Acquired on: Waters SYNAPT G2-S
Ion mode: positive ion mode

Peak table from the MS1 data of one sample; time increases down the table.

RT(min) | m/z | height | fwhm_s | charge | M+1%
8.69 | 835.224 | 4.3e2 | 3 | - | -
8.71 | 1032.566 | 4.6e2 | 5 | - | -
8.71 | 465.261 | 4.4e2 | 5 | - | -
8.71 | 319.235 | 7.3e2 | 9 | - | -
8.71 | 133.029 | 6.6e2 | 2 | - | -
8.71 | 908.572 | 6.4e2 | 4 | 1 | 56
8.71 | 785.575 | 6.3e2 | 4 | 1 | 54
8.71 | 732.324 | 5.4e2 | 6 | 1 | 71
8.71 | 926.602 | 5.3e2 | 2 | - | -
8.71 | 925.595 | 5.3e2 | 5 | - | -
8.71 | 1069.522 | 4.5e2 | 3 | 1 | 48
8.71 | 766.302 | 4.3e2 | 6 | - | -
8.71 | 209.128 | 4.3e2 | 5 | - | -
8.71 | 1031.567 | 8.1e2 | 5 | 1 | 59
8.71 | 515.302 | 5.6e2 | 6 | - | -
8.71 | 465.253 | 4.4e2 | 5 | - | -
8.71 | 576.223 | 4.3e2 | 2 | 1 | 45
8.71 | 592.197 | 4.2e2 | 6 | - | -
8.71 | 214.249 | 3.7e2 | 2 | - | -
8.72 | 539.268 | 5.2e2 | 7 | 1 | 54
8.73 | 1050.600 | 4.9e2 | 5 | - | -
8.73 | 514.519 | 4.2e2 | 7 | - | -
8.74 | 252.031 | 4.0e2 | 7 | - | -
8.75 | 965.597 | 7.4e2 | 8 | - | -
8.77 | 427.069 | 6.3e2 | 10 | - | -
8.77 | 337.089 | 5.0e2 | 10 | - | -
8.77 | 322.254 | 4.6e2 | 7 | - | -
8.77 | 201.160 | 4.1e2 | 7 | - | -
8.82 | 467.338 | 7.7e2 | 7 | 1 | 30
8.82 | 525.378 | 4.3e2 | 5 | - | -
8.82 | 481.352 | 3.7e2 | 5 | - | -
8.85 | 429.112 | 3.9e2 | 28 | - | -
8.85 | 136.011 | 3.9e2 | 7 | - | -
8.86 | 324.193 | 3.8e2 | 3 | - | -
8.88 | 284.326 | 4.4e2 | 2 | - | -
8.88 | 217.046 | 3.7e2 | 13 | - | -
8.88 | 463.095 | 4.8e2 | 2 | - | -
8.88 | 147.044 | 4.0e2 | 3 | - | -
8.88 | 341.215 | 4.6e2 | 2 | - | -
8.88 | 251.018 | 4.0e2 | 2 | - | -
8.88 | 161.050 | 3.7e2 | 5 | - | -
8.90 | 514.524 | 7.7e2 | 8 | - | -
8.90 | 536.154 | 4.6e2 | 6 | - | -
8.91 | 250.073 | 7.3e2 | 5 | - | -
8.91 | 324.188 | 6.7e2 | 20 | - | -
8.91 | 875.248 | 5.0e2 | 6 | - | -
8.91 | 947.265 | 4.3e2 | 11 | - | -
8.92 | 906.238 | 7.6e2 | 20 | - | -
8.92 | 281.146 | 4.7e2 | 10 | - | -
8.94 | 685.197 | 4.9e2 | 4 | - | -
8.94 | 458.466 | 5.8e2 | 4 | - | -
8.94 | 158.994 | 5.2e2 | 6 | - | -
8.94 | 982.254 | 4.2e2 | 6 | - | -
8.94 | 409.056 | 3.6e2 | 7 | - | -
8.95 | 873.245 | 3.7e2 | 5 | - | -
8.96 | 262.058 | 7.8e2 | 3 | - | -
8.96 | 834.213 | 7.0e2 | 4 | - | -
8.96 | 427.070 | 8.4e2 | 14 | - | -
8.96 | 981.258 | 5.3e2 | 9 | - | -
8.96 | 238.021 | 3.6e2 | 17 | - | -
8.96 | 908.236 | 6.8e2 | 5 | - | -
8.96 | 980.256 | 5.3e2 | 7 | - | -
8.97 | 305.297 | 6.7e2 | 9 | - | -
8.97 | 761.202 | 4.7e2 | 10 | - | -
8.97 | 251.021 | 7.5e2 | 2 | - | -
8.97 | 610.170 | 6.8e2 | 22 | 1 | 54
8.97 | 190.199 | 4.8e2 | 4 | - | -
8.97 | 455.105 | 4.0e2 | 1 | - | -
8.98 | 253.027 | 3.8e2 | 7 | - | -
8.98 | 447.123 | 4.6e2 | 9 | - | -
8.98 | 252.033 | 4.1e2 | 5 | - | -
8.98 | 873.247 | 3.9e2 | 10 | - | -
8.98 | 367.227 | 3.8e2 | 1 | - | -
8.99 | 907.250 | 4.5e2 | 5 | - | -
8.99 | 107.014 | 4.3e2 | 1 | - | -
8.99 | 906.249 | 4.4e2 | 1 | - | -
8.99 | 103.019 | 7.4e2 | 6 | - | -
8.99 | 337.088 | 6.4e2 | 3 | - | -
8.99 | 240.263 | 5.8e2 | 4 | - | -
9.00 | 908.244 | 4.6e2 | 5 | - | -
9.00 | 983.258 | 4.2e2 | 2 | 1 | 65
9.00 | 455.113 | 4.0e2 | 4 | - | -
9.02 | 948.270 | 3.8e2 | 9 | 1 | 83
9.03 | 262.055 | 3.9e2 | 3 | - | -
9.03 | 759.215 | 3.9e2 | 2 | - | -
9.03 | 1022.283 | 3.9e2 | 11 | - | -
9.03 | 1054.265 | 3.8e2 | 2 | - | -
9.04 | 129.034 | 8.0e2 | 7 | - | -
9.04 | 295.125 | 4.6e2 | 5 | - | -
9.04 | 92.999 | 8.4e2 | 4 | - | -
9.04 | 409.059 | 3.8e2 | 1 | - | -
9.05 | 262.057 | 6.3e2 | 6 | - | -
9.05 | 237.058 | 4.9e2 | 2 | - | -
9.05 | 909.238 | 3.7e2 | 8 | - | -
9.05 | 255.131 | 7.0e2 | 3 | - | -
9.06 | 251.019 | 5.8e2 | 2 | - | -
9.06 | 361.090 | 5.0e2 | 2 | - | -
9.07 | 760.204 | 9.0e2 | 6 | - | -
9.07 | 253.030 | 5.1e2 | 3 | - | -
9.07 | 176.069 | 4.8e2 | 1 | - | -
9.07 | 427.295 | 4.7e2 | 2 | - | -
9.07 | 384.257 | 4.6e2 | 3 | - | -
9.07 | 759.194 | 4.6e2 | 2 | - | -
9.08 | 834.210 | 5.7e2 | 5 | - | -
9.08 | 486.492 | 4.6e2 | 4 | - | -
9.09 | 104.998 | 6.1e2 | 2 | - | -
9.09 | 761.197 | 4.5e2 | 4 | - | -
9.11 | 173.060 | 4.2e2 | 4 | - | -
9.11 | 980.250 | 3.9e2 | 6 | - | -
9.13 | 334.331 | 5.9e2 | 20 | - | -
9.13 | 982.254 | 4.3e2 | 7 | - | -
9.13 | 219.008 | 4.1e2 | 2 | - | -
9.13 | 414.292 | 5.6e2 | 4 | - | -
9.13 | 611.175 | 4.6e2 | 3 | - | -
9.13 | 429.111 | 4.0e2 | 4 | - | -
9.14 | 873.245 | 3.8e2 | 2 | - | -
9.14 | 269.111 | 6.6e2 | 6 | - | -
9.14 | 432.299 | 3.8e2 | 4 | - | -
9.15 | 908.247 | 6.0e2 | 1 | - | -
9.15 | 427.077 | 3.7e2 | 1 | - | -
9.16 | 762.205 | 4.3e2 | 1 | - | -
9.16 | 253.029 | 3.8e2 | 9 | - | -
9.17 | 947.257 | 3.9e2 | 7 | - | -
9.17 | 279.131 | 7.5e2 | 15 | - | -
9.17 | 429.110 | 3.7e2 | 1 | - | -
9.18 | 337.089 | 5.7e2 | 5 | - | -
9.18 | 251.018 | 4.1e2 | 2 | - | -
9.18 | 948.256 | 3.8e2 | 2 | - | -
9.19 | 284.325 | 4.3e2 | 2 | - | -
9.19 | 981.248 | 3.8e2 | 4 | - | -
9.19 | 471.082 | 6.4e2 | 5 | 1 | 23
9.19 | 907.235 | 6.2e2 | 7 | - | -
9.19 | 980.260 | 4.0e2 | 8 | - | -
9.22 | 687.182 | 4.4e2 | 4 | - | -
9.22 | 427.070 | 8.7e2 | 5 | - | -
9.22 | 139.999 | 6.1e2 | 7 | - | -
9.22 | 262.056 | 5.6e2 | 7 | - | -
9.22 | 427.296 | 4.3e2 | 5 | - | -
9.25 | 906.237 | 6.8e2 | 4 | - | -
9.25 | 81.069 | 5.0e2 | 7 | - | -
9.25 | 311.040 | 5.0e2 | 8 | - | -
9.25 | 349.101 | 3.7e2 | 5 | - | -
9.25 | 489.320 | 3.7e2 | 5 | - | -
9.26 | 219.082 | 4.3e2 | 6 | - | -
9.26 | 252.030 | 4.2e2 | 5 | - | -
9.29 | 337.092 | 6.6e2 | 3 | - | -
9.29 | 834.211 | 4.8e2 | 5 | - | -
9.29 | 686.193 | 4.6e2 | 3 | - | -
9.30 | 833.227 | 9.1e2 | 3 | - | -
9.30 | 458.459 | 5.5e2 | 5 | - | -
9.30 | 610.170 | 6.8e2 | 7 | 1 | 60
9.30 | 835.220 | 4.5e2 | 6 | - | -
9.31 | 269.113 | 4.5e2 | 4 | - | -
9.31 | 687.188 | 3.8e2 | 10 | - | -
9.31 | 124.022 | 3.7e2 | 6 | - | -
9.31 | 907.240 | 6.0e2 | 8 | - | -
9.31 | 147.044 | 4.6e2 | 2 | - | -
9.32 | 119.014 | 8.3e2 | 3 | - | -
9.32 | 269.110 | 5.2e2 | 2 | - | -
9.32 | 429.113 | 4.7e2 | 3 | - | -
9.32 | 948.263 | 3.9e2 | 5 | 1 | 54
9.32 | 361.358 | 7.3e2 | 8 | - | -
9.32 | 295.125 | 4.6e2 | 4 | - | -
9.32 | 176.070 | 4.3e2 | 2 | - | -
9.33 | 161.048 | 5.0e2 | 1 | - | -
9.33 | 980.254 | 4.4e2 | 11 | - | -
9.33 | 253.029 | 4.0e2 | 3 | - | -
9.33 | 113.004 | 8.2e2 | 2 | - | -
9.34 | 376.954 | 4.4e2 | 1 | - | -
9.34 | 427.080 | 4.3e2 | 2 | - | -
9.34 | 262.060 | 4.3e2 | 1 | - | -
9.34 | 427.297 | 4.3e2 | 2 | - | -
9.34 | 178.056 | 3.7e2 | 5 | - | -
9.35 | 833.231 | 4.3e2 | 2 | - | -
9.35 | 182.187 | 4.3e2 | 2 | - | -
9.35 | 251.018 | 4.4e2 | 3 | - | -
9.35 | 136.010 | 3.7e2 | 9 | - | -
9.36 | 92.999 | 8.3e2 | 4 | - | -
9.36 | 471.081 | 4.2e2 | 1 | - | -
9.36 | 687.192 | 3.7e2 | 2 | - | -
9.36 | 214.248 | 4.3e2 | 4 | - | -
9.36 | 908.238 | 6.8e2 | 8 | - | -
9.37 | 313.032 | 4.3e2 | 2 | - | -
9.37 | 686.186 | 8.0e2 | 33 | - | -
9.37 | 761.202 | 5.4e2 | 3 | - | -
9.37 | 240.263 | 4.9e2 | 2 | - | -
9.38 | 298.173 | 6.1e2 | 19 | - | -
9.38 | 486.495 | 4.5e2 | 3 | - | -
9.38 | 685.194 | 5.8e2 | 2 | - | -
9.38 | 252.033 | 4.4e2 | 2 | - | -
9.39 | 336.997 | 5.4e2 | 7 | - | -
9.39 | 367.231 | 4.2e2 | 3 | - | -
9.39 | 300.233 | 4.2e2 | 2 | - | -
9.40 | 92.999 | 8.6e2 | 3 | - | -
9.40 | 427.075 | 7.0e2 | 2 | - | -
9.40 | 427.063 | 5.3e2 | 3 | 1 | 41
9.40 | 132.016 | 4.5e2 | 2 | - | -
9.40 | 981.259 | 3.7e2 | 10 | - | -
9.41 | 610.170 | 6.7e2 | 8 | - | -
9.41 | 158.993 | 3.9e2 | 18 | - | -
9.42 | 874.245 | 4.2e2 | 4 | 1 | 67
9.42 | 253.029 | 4.2e2 | 5 | - | -
9.42 | 875.238 | 3.7e2 | 1 | - | -
9.42 | 908.227 | 4.5e2 | 2 | 1 | 72
9.45 | 262.057 | 5.2e2 | 13 | - | -
9.45 | 221.077 | 4.3e2 | 2 | - | -
9.45 | 834.222 | 6.9e2 | 12 | - | -
9.45 | 949.265 | 4.3e2 | 6 | - | -
9.48 | 139.999 | 5.2e2 | 6 | - | -
9.48 | 176.070 | 4.7e2 | 8 | - | -
9.49 | 612.169 | 3.8e2 | 13 | 1 | 45
9.50 | 760.209 | 7.6e2 | 3 | - | -
9.50 | 873.247 | 5.4e2 | 1 | - | -
9.50 | 233.242 | 3.7e2 | 2 | - | -
9.51 | 217.046 | 3.7e2 | 3 | - | -
9.52 | 409.057 | 5.0e2 | 4 | - | -
9.53 | 337.089 | 7.5e2 | 7 | - | -
9.53 | 324.188 | 7.4e2 | 21 | 1 | 22
9.53 | 334.330 | 6.6e2 | 8 | - | -
9.53 | 445.084 | 3.9e2 | 2 | - | -
9.53 | 610.165 | 4.9e2 | 3 | - | -
9.54 | 833.221 | 8.8e2 | 6 | - | -
9.54 | 455.108 | 7.2e2 | 21 | - | -
9.54 | 759.213 | 7.2e2 | 3 | - | -
9.54 | 982.255 | 4.0e2 | 2 | - | -
9.54 | 280.115 | 3.8e2 | 9 | - | -
9.55 | 133.029 | 7.8e2 | 17 | - | -
9.55 | 610.172 | 6.5e2 | 6 | - | -
9.55 | 107.014 | 4.5e2 | 4 | - | -
9.55 | 429.112 | 5.2e2 | 2 | - | -
9.55 | 136.009 | 4.6e2 | 3 | - | -
9.56 | 250.073 | 7.2e2 | 23 | - | -
9.56 | 947.263 | 3.8e2 | 8 | - | -
9.56 | 384.254 | 5.0e2 | 12 | - | -
9.56 | 949.268 | 4.3e2 | 4 | - | -
9.56 | 300.236 | 3.9e2 | 1 | - | -
9.57 | 906.241 | 6.1e2 | 28 | - | -
9.57 | 834.227 | 4.8e2 | 4 | - | -
9.57 | 305.296 | 4.2e2 | 9 | - | -
9.57 | 835.223 | 4.2e2 | 4 | - | -
9.57 | 445.087 | 3.9e2 | 4 | - | -
9.58 | 611.169 | 4.4e2 | 2 | - | -
9.58 | 79.053 | 4.0e2 | 6 | - | -
9.58 | 281.147 | 5.8e2 | 6 | - | -
9.58 | 982.259 | 3.9e2 | 3 | - | -
9.58 | 458.462 | 7.9e2 | 8 | - | -
9.58 | 265.045 | 5.7e2 | 6 | - | -
9.58 | 298.175 | 5.2e2 | 4 | - | -
9.58 | 471.081 | 5.0e2 | 7 | - | -
9.58 | 178.055 | 4.7e2 | 4 | - | -
9.58 | 611.173 | 4.7e2 | 4 | - | -
9.59 | 279.131 | 6.0e2 | 8 | - | -
9.59 | 907.238 | 6.2e2 | 5 | 1 | 80
9.59 | 427.297 | 4.6e2 | 22 | - | -
9.59 | 376.955 | 4.1e2 | 3 | - | -
9.59 | 136.010 | 5.0e2 | 2 | - | -
9.62 | 429.112 | 4.1e2 | 4 | - | -
9.62 | 427.068 | 6.8e2 | 15 | 1 | 27
9.63 | 251.020 | 4.6e2 | 4 | - | -
9.64 | 341.214 | 6.4e2 | 3 | - | -
9.64 | 455.112 | 3.9e2 | 4 | - | -
9.65 | 685.188 | 9.0e2 | 12 | - | -
9.67 | 163.039 | 5.3e2 | 16 | - | -
9.71 | 659.311 | 5.2e2 | 8 | - | -
9.71 | 471.082 | 4.6e2 | 18 | - | -
9.71 | 531.299 | 3.9e2 | 5 | - | -
9.71 | 584.348 | 3.8e2 | 8 | - | -
9.75 | 213.160 | 6.5e2 | 8 | - | -
9.75 | 227.138 | 5.3e2 | 9 | - | -
9.75 | 141.067 | 4.1e2 | 6 | - | -
9.78 | 209.128 | 8.1e2 | 6 | - | -
9.78 | 716.319 | 8.1e2 | 6 | - | -
9.78 | 165.067 | 3.8e2 | 6 | - | -
9.82 | 281.148 | 4.5e2 | 4 | - | -
9.83 | 384.255 | 4.9e2 | 11 | - | -
9.83 | 685.192 | 7.0e2 | 2 | - | -
9.83 | 219.009 | 3.7e2 | 8 | - | -
9.84 | 907.236 | 5.6e2 | 3 | 1 | 68
9.84 | 79.053 | 4.2e2 | 3 | - | -
9.84 | 761.201 | 3.8e2 | 3 | 1 | 44
9.87 | 250.073 | 7.1e2 | 4 | - | -
9.87 | 412.100 | 3.7e2 | 3 | - | -
9.87 | 367.231 | 5.4e2 | 12 | - | -
9.87 | 455.110 | 6.6e2 | 2 | - | -
9.87 | 873.247 | 3.9e2 | 12 | - | -
9.87 | 132.014 | 3.8e2 | 15 | - | -
9.87 | 947.262 | 3.8e2 | 21 | - | -
9.88 | 240.263 | 3.9e2 | 6 | - | -
9.88 | 136.009 | 4.8e2 | 5 | - | -
9.88 | 252.028 | 4.4e2 | 1 | - | -
9.88 | 515.526 | 3.9e2 | 6 | - | -
9.89 | 466.310 | 7.1e2 | 3 | - | -
9.89 | 337.088 | 7.0e2 | 6 | - | -
9.89 | 262.057 | 6.3e2 | 4 | - | -
9.89 | 161.048 | 4.7e2 | 2 | - | -
9.93 | 300.235 | 4.4e2 | 10 | - | -
9.93 | 447.123 | 5.8e2 | 7 | - | -
9.93 | 217.046 | 4.6e2 | 4 | - | -
9.94 | 295.127 | 4.5e2 | 6 | - | -
9.94 | 833.234 | 3.8e2 | 3 | - | -
9.94 | 612.170 | 4.8e2 | 1 | - | -
9.95 | 907.245 | 4.8e2 | 7 | - | -
9.95 | 276.280 | 4.6e2 | 5 | - | -
9.98 | 107.014 | 4.1e2 | 4 | - | -
9.98 | 761.200 | 4.6e2 | 7 | 1 | 49
9.98 | 427.079 | 4.4e2 | 3 | - | -
9.99 | 336.997 | 6.5e2 | 12 | 1 | 25
10.00 | 458.463 | 7.1e2 | 7 | - | -
10.00 | 906.239 | 5.2e2 | 4 | - | -
10.00 | 536.153 | 3.7e2 | 9 | - | -
10.00 | 908.238 | 4.6e2 | 7 | - | -
10.01 | 133.029 | 7.5e2 | 15 | - | -
10.02 | 337.091 | 8.4e2 | 2 | - | -
10.02 | 361.084 | 5.3e2 | 2 | - | -
10.02 | 103.019 | 8.6e2 | 5 | - | -
10.03 | 833.222 | 8.0e2 | 13 | - | -
10.03 | 611.172 | 4.2e2 | 13 | - | -
10.03 | 338.167 | 3.8e2 | 2 | - | -
10.03 | 361.359 | 7.3e2 | 15 | - | -
10.03 | 284.324 | 4.2e2 | 1 | - | -
10.04 | 874.252 | 3.7e2 | 5 | - | -
10.04 | 237.059 | 6.3e2 | 2 | - | -
10.05 | 132.015 | 5.5e2 | 2 | - | -
10.05 | 486.493 | 4.6e2 | 4 | - | -
10.05 | 101.004 | 3.7e2 | 4 | - | -
10.05 | 610.172 | 7.0e2 | 19 | - | -
10.05 | 281.149 | 5.2e2 | 5 | - | -
10.05 | 445.084 | 3.7e2 | 3 | - | -
10.06 | 834.220 | 6.4e2 | 3 | 1 | 67
10.06 | 262.057 | 5.5e2 | 2 | - | -
10.06 | 163.039 | 4.7e2 | 2 | - | -
10.06 | 313.032 | 4.6e2 | 7 | - | -
10.06 | 147.044 | 4.4e2 | 2 | - | -
10.07 | 237.052 | 8.2e2 | 2 | - | -
10.07 | 367.230 | 5.3e2 | 8 | - | -
10.07 | 907.236 | 6.5e2 | 4 | - | -
10.07 | 238.021 | 4.3e2 | 15 | - | -
10.07 | 906.238 | 5.9e2 | 2 | - | -
10.08 | 284.326 | 3.7e2 | 2 | - | -
10.08 | 265.045 | 6.9e2 | 4 | - | -
10.08 | 71.048 | 5.9e2 | 9 | - | -
10.08 | 305.297 | 5.0e2 | 3 | - | -
10.08 | 536.157 | 4.3e2 | 2 | - | -
10.08 | 321.756 | 4.9e2 | 2 | - | -
10.09 | 686.188 | 7.9e2 | 18 | - | -
10.10 | 471.082 | 3.9e2 | 6 | - | -
10.10 | 132.014 | 4.6e2 | 1 | - | -
10.11 | 760.205 | 8.2e2 | 10 | - | -
10.11 | 611.172 | 4.5e2 | 9 | - | -
10.11 | 505.315 | 3.9e2 | 2 | - | -
10.12 | 176.070 | 4.1e2 | 6 | - | -
10.16 | 455.113 | 4.6e2 | 7 | - | -
10.18 | 269.111 | 8.3e2 | 8 | - | -
10.19 | 981.264 | 4.7e2 | 6 | - | -
10.19 | 293.034 | 4.7e2 | 3 | - | -
10.19 | 906.231 | 4.3e2 | 7 | - | -
10.19 | 343.276 | 3.7e2 | 8 | - | -
10.21 | 124.022 | 6.1e2 | 9 | - | -
10.21 | 214.249 | 4.0e2 | 2 | - | -
10.21 | 409.010 | 3.8e2 | 4 | - | -
10.22 | 341.214 | 8.6e2 | 19 | - | -
10.22 | 250.071 | 5.4e2 | 3 | - | -
10.22 | 219.009 | 4.8e2 | 10 | - | -
10.23 | 341.212 | 5.0e2 | 4 | - | -
10.23 | 295.126 | 4.6e2 | 11 | - | -
10.24 | 233.240 | 5.7e2 | 9 | - | -
10.24 | 410.059 | 5.2e2 | 3 | - | -
10.24 | 147.158 | 3.7e2 | 4 | - | -
10.24 | 561.053 | 5.1e2 | 6 | - | -
10.25 | 236.055 | 6.7e2 | 2 | - | -
10.25 | 384.256 | 6.4e2 | 8 | - | -
10.25 | 281.147 | 6.6e2 | 8 | - | -
10.25 | 906.240 | 6.4e2 | 5 | - | -
10.25 | 760.210 | 4.7e2 | 6 | - | -
10.25 | 300.234 | 4.1e2 | 2 | - | -
10.25 | 253.024 | 4.0e2 | 2 | - | -
10.27 | 262.057 | 4.5e2 | 18 | - | -
10.28 | 759.211 | 8.9e2 | 4 | - | -
10.28 | 276.281 | 4.7e2 | 10 | - | -
10.28 | 176.071 | 4.5e2 | 7 | - | -
10.29 | 232.049 | 5.0e2 | 4 | - | -
10.31 | 337.088 | 5.5e2 | 4 | - | -
10.31 | 219.010 | 4.0e2 | 3 | - | -
10.31 | 391.046 | 7.1e2 | 22 | - | -
10.31 | 313.033 | 4.1e2 | 23 | - | -
10.32 | 429.066 | 5.7e2 | 10 | - | -
10.32 | 907.242 | 4.0e2 | 9 | - | -
10.33 | 410.058 | 6.8e2 | 6 | - | -
10.33 | 275.020 | 4.0e2 | 4 | - | -
10.33 | 376.956 | 3.8e2 | 1 | - | -
10.33 | 761.201 | 3.8e2 | 6 | 1 | 72
10.33 | 240.983 | 5.2e2 | 2 | - | -
10.34 | 833.222 | 6.9e2 | 6 | - | -
10.34 | 232.046 | 4.2e2 | 7 | - | -
10.38 | 237.052 | 6.7e2 | 6 | - | -
10.38 | 410.270 | 3.7e2 | 5 | - | -
10.40 | 441.082 | 8.2e2 | 11 | - | -
10.40 | 250.074 | 6.2e2 | 5 | - | -
10.40 | 253.028 | 5.0e2 | 3 | - | -
10.41 | 561.053 | 5.3e2 | 19 | - | -
